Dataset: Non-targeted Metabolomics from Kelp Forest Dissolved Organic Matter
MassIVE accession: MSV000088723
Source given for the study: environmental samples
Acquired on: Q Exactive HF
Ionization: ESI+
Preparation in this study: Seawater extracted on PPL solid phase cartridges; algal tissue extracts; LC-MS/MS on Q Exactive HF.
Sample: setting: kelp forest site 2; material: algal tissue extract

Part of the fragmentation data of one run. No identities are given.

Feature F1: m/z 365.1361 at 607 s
{"peak_list": {"365.1345": 100,"347.2592": 11,"81.0705": 6,"266.8309": 5}}

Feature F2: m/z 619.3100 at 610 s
{"peak_list": {"619.3092": 100,"499.3589": 15,"539.3493": 5,"357.1486": 4,"86.0251": 4,"142.9405": 4,"73.9716": 3}}

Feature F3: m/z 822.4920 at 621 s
{"peak_list": {"184.0733": 100,"216.9126": 23,"86.0972": 15,"125.0001": 8,"303.3170": 5,"513.0621": 4,"60.0815": 3,"228.7635": 3}}

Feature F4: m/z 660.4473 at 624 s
{"peak_list": {"74.0970": 100,"218.0353": 14,"57.0706": 12,"303.3205": 5,"184.0734": 5,"519.4422": 5,"69.0707": 5,"321.0443": 4,"159.8991": 4,"381.1826": 4,"365.7813": 4}}

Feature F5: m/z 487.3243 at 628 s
{"peak_list": {"487.3197": 100,"429.3195": 16,"74.0970": 11,"106.9637": 2,"472.8923": 2,"214.7480": 2,"50.9944": 2,"67.8838": 2}}

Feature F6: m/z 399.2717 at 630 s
{"peak_list": {"315.1561": 100,"74.0969": 62,"341.2657": 49,"358.1499": 48,"303.3225": 40,"189.0163": 39,"80.1001": 29,"73.8823": 26,"51.0076": 25}}

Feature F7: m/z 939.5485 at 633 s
{"peak_list": {"556.1957": 100,"497.1823": 33,"629.2242": 30,"569.2045": 7,"524.1645": 4,"597.2147": 3,"496.1721": 3}}

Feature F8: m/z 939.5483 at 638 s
{"peak_list": {"556.1956": 100,"497.1818": 36,"629.2246": 30,"569.2048": 7,"597.2160": 4,"496.1749": 4,"524.1732": 3}}

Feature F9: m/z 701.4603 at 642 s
{"peak_list": {"431.2404": 100,"701.4601": 98,"413.2297": 30,"321.1305": 24,"218.0225": 5,"77.9378": 4,"683.4503": 4,"169.0474": 3}}

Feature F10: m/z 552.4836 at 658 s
{"peak_list": {"74.0971": 100,"57.0706": 13,"218.2133": 10,"534.2592": 5,"479.2495": 5,"537.2446": 3}}

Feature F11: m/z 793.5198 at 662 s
{"peak_list": {"335.1652": 100,"74.0970": 55,"376.1940": 19,"303.3146": 13,"335.2081": 6,"353.1780": 6,"719.2302": 4,"208.0156": 4,"371.0128": 4,"81.9085": 4,"71.0871": 3}}

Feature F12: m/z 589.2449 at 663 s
{"peak_list": {"589.2449": 100,"485.2348": 25,"529.2234": 24,"74.0971": 17,"530.2311": 8,"472.2258": 6,"471.2163": 5,"470.2123": 4,"303.3346": 3,"487.2160": 3,"443.2207": 3,"205.0649": 2}}

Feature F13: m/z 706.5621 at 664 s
{"peak_list": {"74.0971": 100,"57.0706": 10,"303.3189": 10,"388.1287": 4,"398.3828": 4,"66.0578": 4}}

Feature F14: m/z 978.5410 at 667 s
{"peak_list": {"593.2762": 100,"533.2558": 38,"217.0256": 26,"74.0966": 9,"303.3375": 8,"461.2276": 6,"460.2250": 5,"337.0282": 4}}

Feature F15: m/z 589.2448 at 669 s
{"peak_list": {"589.2440": 100,"513.2282": 27,"457.2382": 21,"485.2335": 20,"545.2546": 14,"529.2232": 13,"483.2196": 8,"486.2435": 8,"484.2329": 7,"498.2047": 6,"501.2291": 5,"502.2367": 4,"458.2458": 3,"442.2153": 3,"456.2386": 2,"470.2117": 2,"489.2273": 2,"487.2112": 2,"428.1999": 1,"514.2006": 1,"511.2104": 1,"515.2131": 1,"74.0969": 1,"441.2069": 1,"473.1985": 1,"471.2163": 1,"443.2239": 1,"430.2254": 1}}

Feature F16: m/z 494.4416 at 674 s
{"peak_list": {"74.0971": 100,"217.1940": 12,"217.2208": 11,"57.0706": 9,"295.9426": 4,"429.0542": 4,"476.4342": 3,"95.0896": 3}}

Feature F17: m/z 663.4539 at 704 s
{"peak_list": {"495.2658": 100,"439.2034": 59,"383.1407": 44,"551.3286": 39,"327.0780": 34,"57.0706": 19,"607.3920": 10,"55.0281": 4}}

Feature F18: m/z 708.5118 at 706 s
{"peak_list": {"495.2669": 100,"439.2032": 60,"551.3298": 49,"607.3936": 38,"383.1399": 27,"216.8205": 22,"327.0772": 19,"57.0706": 16,"303.3299": 9,"663.4479": 8,"74.0970": 8,"544.9536": 5,"607.2984": 4,"55.0284": 4,"129.8704": 4,"192.8797": 4,"66.0506": 4}}

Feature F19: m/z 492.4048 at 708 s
{"peak_list": {"74.0970": 100,"303.3246": 11,"57.0705": 10,"164.2109": 4}}

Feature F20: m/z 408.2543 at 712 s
{"peak_list": {"74.0971": 100,"216.8303": 40,"335.1648": 21,"303.3143": 8,"303.3473": 8,"57.0709": 7,"96.0793": 7,"110.1395": 5,"168.0726": 5}}

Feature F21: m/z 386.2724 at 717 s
{"peak_list": {"74.0971": 100,"57.0706": 15}}

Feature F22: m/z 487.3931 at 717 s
{"peak_list": {"74.0971": 100,"57.0707": 6,"465.4848": 5,"382.7209": 4}}

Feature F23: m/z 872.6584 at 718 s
{"peak_list": {"74.0971": 100,"534.2599": 13,"594.2810": 12,"593.2778": 12,"533.2587": 6,"592.2682": 3}}

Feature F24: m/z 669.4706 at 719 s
{"peak_list": {"413.2307": 100,"669.4716": 60,"357.1472": 24,"304.1273": 16,"74.0968": 13,"497.8288": 6,"588.6686": 6,"275.1244": 6,"666.9857": 6,"130.0027": 6,"69.0313": 6}}

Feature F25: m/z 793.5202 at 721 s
{"peak_list": {"335.1646": 100,"74.0971": 37,"376.1914": 18,"303.3150": 8,"303.3503": 6,"720.0134": 5,"335.1198": 5,"219.9386": 5,"315.2384": 4,"397.2012": 4,"108.9920": 4,"181.9411": 3}}

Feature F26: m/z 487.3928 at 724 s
{"peak_list": {"74.0970": 100,"303.3392": 21,"267.3610": 10,"169.7719": 9,"181.5327": 9,"85.6940": 8}}

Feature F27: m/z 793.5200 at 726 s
{"peak_list": {"335.1653": 100,"74.0971": 34,"376.1914": 12,"497.3075": 5,"57.0707": 4,"307.2263": 3}}

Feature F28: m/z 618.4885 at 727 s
{"peak_list": {"74.0971": 100,"217.8831": 23,"433.2729": 17,"57.0706": 14,"489.3345": 10,"303.3168": 8,"64.9782": 7,"303.3536": 7,"428.8442": 6,"349.7317": 6,"555.5688": 5,"145.1167": 5}}

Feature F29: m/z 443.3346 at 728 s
{"peak_list": {"443.3362": 100,"217.7802": 18,"185.0298": 12,"303.3370": 5,"74.0969": 4,"131.0122": 4,"138.0128": 4}}

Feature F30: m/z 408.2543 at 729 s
{"peak_list": {"74.0971": 100,"335.1644": 25,"57.0706": 16,"315.3673": 6}}

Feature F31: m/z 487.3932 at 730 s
{"peak_list": {"74.0971": 100,"303.3171": 24,"54.1497": 13,"190.2844": 12,"92.5653": 12,"79.2416": 12,"80.8194": 12,"63.3577": 11,"68.2988": 11}}

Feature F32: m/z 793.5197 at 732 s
{"peak_list": {"335.1649": 100,"74.0971": 31,"303.3256": 11,"376.1923": 11,"793.5311": 8,"716.2076": 5,"265.2943": 4,"126.0685": 4,"401.4150": 4}}

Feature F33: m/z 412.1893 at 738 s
{"peak_list": {"371.1625": 100,"303.3364": 14,"74.0968": 10,"129.9875": 8,"412.1907": 6,"59.0323": 4}}

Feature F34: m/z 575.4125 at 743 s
{"peak_list": {"575.4136": 100,"217.0497": 39,"371.1646": 13,"303.3338": 9,"74.0968": 6,"439.3599": 6,"73.0574": 6,"60.0245": 5,"63.9334": 5,"117.1289": 5}}

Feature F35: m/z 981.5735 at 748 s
{"peak_list": {"913.5861": 100,"685.3771": 24,"631.3340": 12,"751.5270": 6,"523.3249": 6,"85.0289": 5,"469.2705": 4,"405.1360": 4,"421.1317": 4,"91.0394": 4,"347.0938": 4}}

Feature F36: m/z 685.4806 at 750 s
{"peak_list": {"685.4831": 100,"74.0967": 12,"303.3525": 12,"303.3146": 12,"614.4651": 8,"261.2449": 7,"92.8633": 7,"636.2435": 7,"418.8142": 7,"520.0433": 7,"57.9047": 6,"163.8975": 6,"65.9995": 6}}

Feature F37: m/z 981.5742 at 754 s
{"peak_list": {"913.5845": 100,"685.3771": 19,"631.3293": 10,"303.3304": 10,"74.0972": 8,"751.5297": 6,"523.3229": 6,"405.1370": 5,"97.0288": 4,"95.1144": 3}}

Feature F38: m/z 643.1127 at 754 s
{"peak_list": {"371.1627": 100,"90.9769": 12,"439.1497": 11,"412.1880": 5,"303.3213": 5,"371.2172": 4,"158.9637": 4}}

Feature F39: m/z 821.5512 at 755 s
{"peak_list": {"349.1804": 100,"74.0970": 37,"390.2063": 14,"367.1946": 4,"371.1637": 4,"96.0794": 4,"214.2210": 3}}

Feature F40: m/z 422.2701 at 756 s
{"peak_list": {"74.0971": 100,"349.1814": 23,"57.0707": 11,"303.3427": 5,"296.1953": 4}}

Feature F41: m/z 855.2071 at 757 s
{"peak_list": {"371.1634": 100,"855.2086": 70,"719.3364": 31,"303.3230": 8,"412.1871": 5}}

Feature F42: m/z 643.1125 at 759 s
{"peak_list": {"371.1628": 100,"439.1502": 12,"90.9773": 10,"412.1877": 5}}

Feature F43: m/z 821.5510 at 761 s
{"peak_list": {"349.1805": 100,"74.0970": 33,"390.2069": 15,"367.1907": 7,"96.0789": 3,"217.1848": 3}}

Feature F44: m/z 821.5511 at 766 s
{"peak_list": {"349.1804": 100,"74.0970": 38,"390.2055": 13,"367.1885": 5,"57.0704": 5,"371.1595": 4,"353.2443": 4,"422.2646": 4,"244.2135": 4,"74.0453": 4,"178.2206": 3,"246.7746": 3}}

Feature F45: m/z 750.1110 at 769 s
{"peak_list": {"371.1628": 100,"439.1470": 15,"478.1602": 10,"129.9875": 8,"412.1902": 6,"90.9768": 5,"330.9895": 3}}

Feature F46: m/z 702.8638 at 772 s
{"peak_list": {"226.9516": 100,"90.9772": 81,"158.9644": 59,"371.1643": 11,"445.2833": 6,"362.9278": 6,"130.8772": 6,"337.8470": 6,"95.0925": 5}}

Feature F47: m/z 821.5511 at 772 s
{"peak_list": {"349.1806": 100,"74.0971": 39,"390.2069": 19,"367.1917": 5,"667.3615": 4,"96.0788": 3,"511.4160": 3,"141.1769": 3}}

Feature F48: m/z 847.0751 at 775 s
{"peak_list": {"371.1627": 100,"439.1498": 31,"507.1375": 12,"90.9772": 7,"226.9512": 5,"74.0971": 4,"371.2162": 4,"261.8256": 3,"158.9641": 3,"558.6292": 3,"276.0526": 3}}

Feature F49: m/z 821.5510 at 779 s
{"peak_list": {"349.1808": 100,"74.0972": 48,"390.2092": 16,"303.3166": 10,"551.8771": 4,"613.3392": 4,"156.8109": 3}}

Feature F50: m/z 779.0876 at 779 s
{"peak_list": {"371.1629": 100,"439.1500": 30,"90.9772": 12,"217.8250": 10,"507.1394": 5,"158.9650": 5,"371.2168": 5,"303.3241": 4,"217.8505": 4,"371.1195": 3}}

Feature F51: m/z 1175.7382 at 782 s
{"peak_list": {"827.5645": 100,"523.3251": 21,"371.1632": 18,"545.3073": 13,"303.3392": 6,"581.2221": 4,"91.0394": 4,"303.3036": 3,"647.7388": 3,"97.0288": 3,"91.9494": 3,"1110.1462": 3}}
